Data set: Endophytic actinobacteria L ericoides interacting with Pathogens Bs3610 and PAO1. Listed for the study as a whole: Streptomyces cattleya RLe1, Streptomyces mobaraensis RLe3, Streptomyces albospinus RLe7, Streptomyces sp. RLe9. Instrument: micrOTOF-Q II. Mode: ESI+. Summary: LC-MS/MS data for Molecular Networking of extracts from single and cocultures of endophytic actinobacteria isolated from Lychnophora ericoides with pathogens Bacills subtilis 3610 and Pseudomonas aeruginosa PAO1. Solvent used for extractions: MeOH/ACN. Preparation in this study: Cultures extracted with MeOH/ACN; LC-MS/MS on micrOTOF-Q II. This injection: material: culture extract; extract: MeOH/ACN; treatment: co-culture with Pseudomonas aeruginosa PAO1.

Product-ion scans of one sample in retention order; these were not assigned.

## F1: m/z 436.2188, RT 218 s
abundant [25-100%]: 276.1615 / 274.1735 / 175.0631 / 191.0604 / 174.0549 | less abundant [5-25%]: 277.1712 / 146.0587 / 275.1703 / 192.0690 / 418.1952 / 186.0649

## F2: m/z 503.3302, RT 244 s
abundant [25-100%]: 244.1714 / 260.1648 / 258.1515 | less abundant [5-25%]: 245.1757 / 261.1686 / 159.0633 / 259.1555 | low abundance [0-5%]: 242.1517

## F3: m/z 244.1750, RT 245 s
abundant [25-100%]: 244.1729 / 159.0702 | less abundant [5-25%]: 172.0773 / 160.0724 | low abundance [0-5%]: 173.0810 / 158.0610

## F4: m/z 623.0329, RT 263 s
abundant [25-100%]: 623.0305 / 540.0051 / 477.9872 / 558.0182 / 475.9926 / 393.9720 / 455.9862 | less abundant [5-25%]: 331.9564 / 413.9769 / 289.9461 / 351.9621 / 415.9729 / 287.9497 / 269.9382 / 290.9294 / 311.9521 / 245.9384 / 291.9401 / 541.0120 / 391.9732 / 329.9599 / 274.9341 / 309.9562 / 267.9397 / 373.9666 / 333.9520 / 352.9451 / 349.9650

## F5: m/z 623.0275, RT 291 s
abundant [25-100%]: 623.0301 / 540.0067 / 239.0910 / 153.1274 / 477.9864 / 475.9914 / 393.9711 / 558.0176 / 293.1244 / 331.2453 / 455.9864 / 275.1132 / 331.9529 / 413.9752 | less abundant [5-25%]: 415.9739 / 287.9458 / 289.9456 / 257.1055 / 313.2377 / 351.9615 / 290.9286 / 373.9648 / 541.0051 / 245.9389 / 291.9392 / 311.9507 / 329.9637 / 353.9578

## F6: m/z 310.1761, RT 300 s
abundant [25-100%]: 184.0756 / 198.0938 / 183.0717 / 196.0770 / 158.0602 / 238.1232 / 159.0690 / 210.0911 / 172.0760 | less abundant [5-25%]: 186.0559 / 197.0820 / 156.0790 / 170.0568 / 252.1428 / 236.1114 / 223.1013 / 167.0809 / 154.0682 / 185.0867

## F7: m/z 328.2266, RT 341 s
abundant [25-100%]: 328.2278 | less abundant [5-25%]: 310.3098 / 198.0917 / 172.0753 / 325.2418 / 159.0679 / 183.0716 / 184.0768 / 326.2369 / 162.0537 / 197.0856 / 212.1074 / 158.0592 / 186.0534 / 288.2003

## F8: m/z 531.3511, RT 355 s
abundant [25-100%]: 528.3190 / 527.3152 | less abundant [5-25%]: 529.3226 / 265.2536 / 339.2911 / 382.2656 / 381.2576 / 357.1888 / 358.1929 / 211.1335 / 247.2407 | low abundance [0-5%]: 383.2604 / 359.1891

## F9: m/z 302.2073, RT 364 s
abundant [25-100%]: 175.0643 / 300.1976 / 188.0715 / 186.0572 / 176.0714 | less abundant [5-25%]: 200.0734 / 146.0611 / 286.1857 / 214.0892

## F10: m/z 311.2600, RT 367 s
abundant [25-100%]: 175.0641 / 188.0722 / 146.0603 / 186.0565 | less abundant [5-25%]: 174.0543 / 147.0680 / 200.0710 / 202.0863 / 189.0783 / 214.0860 / 311.2589 / 172.0794 / 212.0710 / 226.0871 | low abundance [0-5%]: 258.1520 / 162.0511 / 176.0672 / 199.0667 / 184.0794

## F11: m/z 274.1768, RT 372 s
abundant [25-100%]: 274.1778 / 175.0638 | less abundant [5-25%]: 188.0726 / 272.1775 / 186.0568 / 147.0675 / 176.0688 / 146.0581 / 258.1520 / 200.0735 / 159.0642 | low abundance [0-5%]: 189.0744 / 202.0887 / 172.0813 / 174.0613 / 148.0690 / 199.0629 / 214.0884

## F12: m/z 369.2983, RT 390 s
abundant [25-100%]: 159.0681 / 352.2650 / 172.0765 / 175.0643 / 367.2498 | less abundant [5-25%]: 288.1936 / 186.0904 / 162.0525 / 188.0680 / 158.0624 / 272.1685 / 173.0836 / 160.0711 / 353.2672

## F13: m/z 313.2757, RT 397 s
abundant [25-100%]: 175.0646 / 188.0714 / 313.2751 / 186.0581 / 146.0614 | less abundant [5-25%]: 257.2481 / 147.0682 / 174.0554 / 200.0718 / 189.0774 / 176.0672 | low abundance [0-5%]: 202.0873 / 226.0840 / 158.0600 / 159.0702 / 172.0783 / 230.1198 / 216.1036 / 212.0819 / 198.0947 / 214.0896 / 196.0739

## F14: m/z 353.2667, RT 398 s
abundant [25-100%]: 172.0770 / 353.2666 / 159.0681 / 186.0927 | less abundant [5-25%]: 350.3462 / 173.0863

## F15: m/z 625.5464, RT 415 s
abundant [25-100%]: 622.0291 / 625.5468 / 623.0316 / 351.3019 / 369.3109 | less abundant [5-25%]: 352.2912 / 540.0054 / 393.9720 / 623.5314 / 371.3226 / 237.2237 / 387.3221 / 624.0353 / 475.9888 / 331.9569 / 370.3102 / 333.2901 / 477.9927 | low abundance [0-5%]: 558.0156 / 353.2920 / 455.9864 / 413.9764 / 372.3285 / 415.9727 / 305.2943 / 269.9386 / 541.0062 / 289.9413

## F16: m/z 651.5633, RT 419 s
abundant [25-100%]: 651.5686 / 377.3157 / 395.3241 | less abundant [5-25%]: 378.3081 / 351.3018 / 369.3110 / 396.3252 / 352.2920 / 413.3378 / 633.5567 / 359.3064 / 649.5454 / 379.3091 / 371.3253 / 263.2391 / 397.3389 / 370.3138 | low abundance [0-5%]: 387.3206 / 634.5633 / 333.2920 / 331.3092 / 360.3090 / 414.3407 / 237.2211 / 245.2276 / 353.2983 / 367.2961 / 335.3112

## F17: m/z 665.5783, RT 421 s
abundant [25-100%]: 665.5800 / 409.3437 / 391.3307 / 392.3254 | less abundant [5-25%]: 663.5634 / 410.3418 / 427.3484 / 393.3198 / 395.3136 / 371.3280 / 369.3093 / 351.2999 / 377.3158 / 373.3189 / 649.5513 / 277.2550 / 352.2913 / 428.3610 | low abundance [0-5%]: 647.5734 / 378.3137 / 345.3310 / 383.3199 / 622.0229 / 286.1808 / 370.3094 / 648.5767 / 308.2953 / 411.3453

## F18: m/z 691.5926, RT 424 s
abundant [25-100%]: 691.5988 / 391.3314 / 409.3431 / 551.5018 | less abundant [5-25%]: 392.3246 / 410.3435 / 373.3214 / 395.3300 / 377.3169 / 393.3253 / 552.5029 / 397.3484 / 277.2555 / 673.5917 / 406.3273 / 427.3542 / 360.3175 / 428.3496 / 374.3267 / 413.3363 | low abundance [0-5%]: 268.2630 / 675.5656 / 674.6027 / 349.3316 / 159.0784 / 350.3237 / 689.5623

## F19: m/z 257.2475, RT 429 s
abundant [25-100%]: 175.0635 / 186.0558 | less abundant [5-25%]: 188.0706 / 146.0608 / 147.0681 | low abundance [0-5%]: 174.0546 / 176.0686 / 172.0737 / 189.0770 / 158.0604 / 200.0787 / 198.0890

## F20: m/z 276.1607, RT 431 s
abundant [25-100%]: 175.0635 / 274.1737 / 276.1623 | less abundant [5-25%]: 147.0660 / 176.0664 / 188.0693 / 200.0710 / 258.1502 / 202.0860 / 214.0881 / 146.0590 / 174.0560 / 199.0620 / 189.0742 / 228.0979 / 186.0580

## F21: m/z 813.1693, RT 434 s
abundant [25-100%]: 421.2899 / 244.1306 | less abundant [5-25%]: 587.3531 / 623.3694 / 422.2947 / 622.8668 / 537.8177 / 731.4357 / 245.1336 / 679.4144 / 423.3005 / 376.2262 / 587.8574 / 538.3238 / 618.3506 / 410.2967 / 256.1693 / 679.9069 / 327.2020 / 723.4701 / 440.2882 / 489.3054 / 411.2934 / 764.4633 / 623.8702 / 488.2863 / 610.3889 | low abundance [0-5%]: 680.4119

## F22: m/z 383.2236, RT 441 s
abundant [25-100%]: 383.2245 / 338.3428 | less abundant [5-25%]: 303.3066 / 321.3148 / 339.3428 / 322.3208 | low abundance [0-5%]: 304.3027

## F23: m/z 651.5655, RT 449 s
abundant [25-100%]: 651.5685 / 377.3167 / 395.3262 / 378.3074 | less abundant [5-25%]: 369.3116 / 351.3020 / 396.3257 / 413.3391 / 352.2904 / 633.5551 / 649.5465 / 359.3057 / 263.2384 / 333.2935 / 379.3081 / 371.3278 / 370.3129 | low abundance [0-5%]: 397.3391 / 634.5578 / 387.3227 / 360.3117 / 237.2237 / 353.2940 / 331.3125 / 414.3409 / 334.3060 / 335.3084 / 367.2963

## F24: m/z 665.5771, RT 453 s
abundant [25-100%]: 665.5812 / 409.3438 / 391.3304 / 392.3240 | less abundant [5-25%]: 410.3405 / 427.3528 / 373.3198 / 393.3210 / 371.3255 / 663.5698 / 395.3270 / 377.3176 / 351.3044 / 369.3134 / 647.5710 / 352.2907 | low abundance [0-5%]: 378.3121 / 159.0783 / 374.3231 / 372.3304 / 277.2531 / 428.3521 / 649.5573 / 411.3484 / 396.3315 / 349.3164 / 345.3245 / 359.3037

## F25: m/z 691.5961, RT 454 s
abundant [25-100%]: 691.6002 / 391.3325 / 409.3458 / 392.3234 | less abundant [5-25%]: 551.5056 / 410.3457 / 373.3244 / 397.3461 / 393.3232 / 552.5056 / 395.3291 / 427.3556 / 377.3156 / 378.3129 / 277.2516 / 673.5847 / 345.3301 / 374.3238 / 406.3285 | low abundance [0-5%]: 278.2572 / 674.5864 / 346.3229 / 360.3265 / 259.2419 / 675.5799 / 411.3483 / 379.3157 / 689.5499

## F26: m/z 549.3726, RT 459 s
abundant [25-100%]: 549.3748 | less abundant [5-25%]: 379.2453 / 381.2601 / 335.2195 / 407.2756 / 380.2468 / 363.2499 | low abundance [0-5%]: 237.1466 / 408.2793 / 336.2213 / 382.2621 / 353.2300 / 288.1917 / 260.1635 / 364.2517 / 409.2856 / 361.2330 / 546.4875 / 211.1326 / 423.2355 / 325.1977

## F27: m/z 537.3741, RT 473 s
abundant [25-100%]: 537.3744 / 349.2340 | less abundant [5-25%]: 353.2293 / 350.2367 / 381.2591 | low abundance [0-5%]: 377.2658 / 354.2320 / 211.1280 / 382.2623 / 351.2411 / 378.2691

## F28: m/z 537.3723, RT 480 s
abundant [25-100%]: 537.3748 | less abundant [5-25%]: 349.2344 / 381.2629 / 353.2325 / 405.2980 | low abundance [0-5%]: 377.2638 / 350.2374 / 321.2108 / 354.2328 / 406.3020 / 325.1987 / 382.2620 / 322.2184

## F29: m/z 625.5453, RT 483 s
abundant [25-100%]: 622.0291 / 625.5491 / 351.3024 / 369.3112 / 623.5358 / 286.1823 / 352.2901 / 623.0312 / 288.1967 | less abundant [5-25%]: 370.3108 / 333.2889 / 349.2832 / 387.3235 / 540.0061 / 353.2922 / 237.2210 / 371.3283 / 367.2990 / 287.1799 / 377.3162 / 393.9713 / 153.1299 / 475.9946 / 395.3252 / 334.2963 / 413.9779 / 624.0321 / 541.0063

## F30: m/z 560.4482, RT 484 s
abundant [25-100%]: 349.2355 / 379.2462 | less abundant [5-25%]: 407.2773 / 350.2386 / 237.1460 / 431.3155 | low abundance [0-5%]: 380.2489 / 321.2028 / 375.2544 / 377.2701 / 437.2400 / 286.1839 / 381.2589 / 260.1680

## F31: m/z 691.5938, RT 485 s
abundant [25-100%]: 691.5968 / 409.3438 / 391.3300 / 392.3221 | less abundant [5-25%]: 551.5038 / 427.3494 / 410.3404 / 397.3401 / 373.3186 / 395.3270 / 377.3171 / 552.5006 / 378.3077 / 393.3212 / 673.5847 / 150.1273 / 689.5292 | low abundance [0-5%]: 277.2540 / 413.3298 / 159.0744 / 428.3696 / 674.5829 / 359.3102 / 374.3220 / 349.3344

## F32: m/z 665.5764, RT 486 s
abundant [25-100%]: 665.5798 / 409.3444 / 391.3292 / 392.3217 | less abundant [5-25%]: 427.3476 / 353.2324 / 410.3427 / 622.0258 / 373.3235 / 663.5651 / 393.3221 / 371.3261 / 377.3130 / 663.4459 / 495.3281 / 369.3132 / 351.3046 / 395.3224 / 378.3006 / 477.3185 / 277.2523 / 286.1839 / 647.5694 / 335.2185 / 307.1937 / 381.2562 | low abundance [0-5%]: 352.2835 / 374.3163

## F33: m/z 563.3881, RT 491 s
abundant [25-100%]: 563.3899 / 377.2673 / 381.2627 | less abundant [5-25%]: 349.2354 / 378.2661 / 382.2632 / 375.2467 / 560.3953 / 407.2728 / 561.3682 / 559.3869

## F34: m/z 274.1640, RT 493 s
abundant [25-100%]: 175.0635 / 272.1920 | less abundant [5-25%]: 188.0688 / 147.0686 / 146.0578 / 200.0773 / 186.0573 / 214.0859

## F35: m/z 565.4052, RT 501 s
abundant [25-100%]: 565.4055 | less abundant [5-25%]: 377.2664 / 381.2588 | low abundance [0-5%]: 382.2633 / 378.2724 / 563.3783 / 409.2857 / 349.2277 / 350.2307 / 405.2986

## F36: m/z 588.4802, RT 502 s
abundant [25-100%]: 377.2672 / 407.2769 | less abundant [5-25%]: 378.2693 / 237.1454 / 408.2791 | low abundance [0-5%]: 403.2831 / 349.2399

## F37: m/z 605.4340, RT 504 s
abundant [25-100%]: 605.4375 | less abundant [5-25%]: 435.3113 / 603.4130 / 407.2784 / 391.2821 | low abundance [0-5%]: 436.3076 / 237.1514 / 437.3162 / 408.2777 / 417.2980 / 419.3135 / 389.2711

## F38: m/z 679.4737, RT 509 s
abundant [25-100%]: 679.4755 | less abundant [5-25%]: 491.3324 / 677.5803 / 495.3270 / 325.1992 / 349.2347 / 321.2031 / 377.2798 / 547.3956 | low abundance [0-5%]: 353.2302 / 519.3642 / 381.2597 / 395.3247 / 492.3358 / 378.2938 / 523.3612 / 496.3321 / 548.3969 / 335.2183 / 363.2505 / 326.2010 / 359.3050 / 354.2322 / 397.3429 / 382.2632 / 396.3245 / 520.3608 / 307.1883

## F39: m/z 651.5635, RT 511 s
abundant [25-100%]: 651.5701 / 377.3176 / 395.3272 / 378.3090 / 649.5532 / 369.3135 | less abundant [5-25%]: 351.3027 / 396.3283 / 413.3359 / 633.5516 / 352.2921 / 371.3292 / 359.3087 / 649.4264 / 634.5613 / 263.2433 / 367.2960 / 379.3112 / 397.3469 / 333.2944 / 370.3069 / 259.1263 / 350.2751 | low abundance [0-5%]: 372.3292 / 237.2239 / 353.2840 / 387.3234 / 349.2888

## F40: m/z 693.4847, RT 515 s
abundant [25-100%]: 693.4922 / 691.5942 | less abundant [5-25%]: 409.3412 / 392.3179 / 505.3538 / 691.4677 / 349.2375 / 367.2459 / 391.3283 / 335.2222 / 373.3222 / 519.3608 / 509.3413 / 410.3407 / 506.3555 / 353.2309 | low abundance [0-5%]: 537.3771 / 339.2197 / 397.3473 / 363.2534 / 673.5753 / 393.3247 / 381.2588 / 377.2993 / 477.3055 / 690.5109 / 378.3032 / 691.9777

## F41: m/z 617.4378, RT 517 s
abundant [25-100%]: 431.3112 / 435.3070 / 377.2666 / 617.4287 | less abundant [5-25%]: 432.3121 / 381.2628 / 403.2827 / 436.3117 / 405.2972 / 459.3337 / 433.3053

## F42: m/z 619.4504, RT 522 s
abundant [25-100%]: 619.4529 | less abundant [5-25%]: 405.2947 / 435.3070 / 407.2745 | low abundance [0-5%]: 431.3113 / 403.2812 / 406.3030 / 617.4291 / 436.3129 / 432.3121 / 404.2860 / 540.0096 / 237.1503 / 408.2826 / 409.2947

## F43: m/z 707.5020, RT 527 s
abundant [25-100%]: 707.5062 | less abundant [5-25%]: 519.3644 / 381.2607 / 349.2354 / 353.2313 / 520.3671 / 523.3580 | low abundance [0-5%]: 377.2668 / 551.3820 / 547.3962 / 382.2613 / 335.2214 / 363.2489 / 705.4785 / 575.4291 / 524.3640 / 325.2003 / 321.2017 / 548.3974 / 405.2954 / 354.2312 / 491.3252 / 607.3934 / 350.2369 / 705.6155 / 663.4512 / 211.1328 / 495.2789

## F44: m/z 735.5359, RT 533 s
abundant [25-100%]: 733.5214 / 735.5311 | less abundant [5-25%]: 519.3637 / 407.2761 / 349.2362 / 545.3791 / 377.2641 / 381.2613 / 379.2454 | low abundance [0-5%]: 546.3767 / 549.3793 / 577.4053 / 573.4043 / 520.3625 / 408.2805 / 547.3910 / 363.2491 / 548.3939 / 551.3900 / 389.2624 / 350.2393 / 378.2700 / 550.3824

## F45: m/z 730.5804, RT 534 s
abundant [25-100%]: 407.2771 / 349.2362 / 379.2451 / 519.3649 / 545.3834 / 377.2654 / 577.4046 / 727.9916 / 549.3710 | less abundant [5-25%]: 728.5121 / 389.2657 / 520.3699 / 728.9883 / 408.2795 / 547.3960 / 363.2588 / 728.7494 / 335.2232

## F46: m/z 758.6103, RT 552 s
abundant [25-100%]: 755.8391 / 755.5030 / 377.2697 / 756.5217 / 407.2779 / 573.4086 / 756.1714 / 435.3114 / 577.4127 / 547.3909 / 755.0048 / 754.7545 / 381.2583 / 758.6016 / 574.4145 / 355.2809

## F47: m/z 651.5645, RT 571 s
abundant [25-100%]: 651.5668 / 395.3254 / 377.3166 / 378.3112 | less abundant [5-25%]: 649.5468 / 351.3008 / 369.3144 / 413.3410 / 352.2903 / 359.3077 / 633.5528 / 396.3258 / 634.5583 / 367.2958 / 349.2788 / 371.3286 / 379.3102 / 397.3413 / 370.3123 / 237.2239 / 333.2932 / 648.5139 | low abundance [0-5%]: 263.2409 / 335.3045

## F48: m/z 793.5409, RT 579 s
abundant [25-100%]: 793.5468 / 511.2917 | less abundant [5-25%]: 789.5917 / 537.3051 / 790.5866 / 791.5707 / 512.2911 / 602.4468 / 605.4423 / 538.3062 / 791.2899

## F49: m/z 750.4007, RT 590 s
abundant [25-100%]: 709.3823 / 711.3842 / 710.3851 | less abundant [5-25%]: 712.3815 / 693.3517 / 694.3552 / 695.3585 | low abundance [0-5%]: 747.7501

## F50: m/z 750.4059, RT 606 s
abundant [25-100%]: 709.3784 / 711.3795 / 710.3809 | less abundant [5-25%]: 712.3806 / 693.3510 / 695.3474 / 694.3474 | low abundance [0-5%]: 653.3190

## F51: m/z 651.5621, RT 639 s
abundant [25-100%]: 651.5717 / 395.3278 / 377.3179 / 378.3102 / 649.5543 / 369.3125 | less abundant [5-25%]: 396.3287 / 351.3017 / 349.2876 / 633.5556 / 413.3350 / 263.2383 / 397.3419 / 352.2875 / 359.3089 / 350.2806 / 367.2998 / 387.3216 / 371.3305 / 379.3129 / 333.2886 / 631.5412 | low abundance [0-5%]: 353.2996 / 634.5573 / 335.3049 / 331.2991 / 264.2467 / 370.3121

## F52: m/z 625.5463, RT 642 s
abundant [25-100%]: 622.0295 / 351.3030 / 625.5519 / 623.0347 / 369.3121 / 352.2914 / 623.5352 | less abundant [5-25%]: 370.3197 / 349.2871 / 367.2945 / 540.0070 / 387.3201 / 333.2893 / 353.2919 / 624.0210 / 237.2215 / 605.5293 / 350.2819 / 395.3221 / 475.9865 / 377.3110 / 371.3231 / 372.3264 / 254.2480 | low abundance [0-5%]: 477.9925 / 393.9714 / 541.0068

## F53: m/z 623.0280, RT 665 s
abundant [25-100%]: 623.0298 / 540.0053 / 393.9705 / 477.9889 / 475.9949 / 558.0139 / 455.9868 | less abundant [5-25%]: 331.9543 / 413.9760 / 351.9615 / 289.9449 / 269.9377 / 415.9736 / 311.9489 / 329.9597 / 541.0065 / 309.9539 / 333.9501 / 274.9341 / 391.9785 / 287.9510 / 245.9359 / 290.9314 / 267.9435 / 291.9427 / 243.9386 / 373.9628 / 246.9240
